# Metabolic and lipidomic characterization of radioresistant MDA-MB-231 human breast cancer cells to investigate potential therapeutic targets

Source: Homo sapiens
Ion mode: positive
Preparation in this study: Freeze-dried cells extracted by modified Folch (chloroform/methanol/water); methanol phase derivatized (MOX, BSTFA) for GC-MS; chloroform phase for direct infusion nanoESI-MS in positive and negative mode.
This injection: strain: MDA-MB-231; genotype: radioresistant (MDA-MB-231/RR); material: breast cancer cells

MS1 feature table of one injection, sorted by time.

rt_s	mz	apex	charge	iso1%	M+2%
57	792.4	2.4e4	-	-	-
57	577.2	2.3e4	-	-	-
57	1037.5	2.2e4	1	78	-
57	504.5	1.9e4	-	-	-
57	810.5	3.1e4	-	-	-
57	799.0	2.8e4	-	-	-
57	774.4	2.3e4	-	-	-
57	627.3	2.2e4	-	-	-
57	719.6	2.0e4	-	-	-
57	754.5	1.9e4	-	-	-
57	824.1	1.8e4	-	-	-
57	593.3	2.7e4	-	-	-
57	576.2	2.3e4	-	-	-
57	809.5	2.2e4	-	-	-
57	670.9	2.0e4	-	-	-
57	684.2	2.6e4	-	-	-
57	562.6	2.4e4	-	-	-
57	831.2	1.8e4	-	-	-
57	750.5	1.8e4	-	-	-
57	1014.7	2.7e4	-	-	-
57	815.5	2.7e4	-	-	-
57	748.6	2.6e4	-	-	-
57	833.6	2.6e4	-	-	-
57	832.2	2.5e4	-	-	-
57	1035.5	2.4e4	-	-	-
57	824.5	2.4e4	-	-	-
57	704.7	2.3e4	-	-	-
57	822.6	2.2e4	-	-	-
57	504.6	2.0e4	-	-	-
57	704.0	2.0e4	-	-	-
57	849.3	1.9e4	-	-	-
57	826.2	1.9e4	-	-	-
57	1032.8	1.8e4	1	101	-
57	816.6	2.9e4	-	-	-
57	718.5	2.2e4	-	-	-
57	607.9	2.0e4	-	-	-
57	580.4	1.9e4	-	-	-
57	1039.0	1.8e4	-	-	-
57	594.6	3.8e4	-	-	-
57	592.8	3.1e4	-	-	-
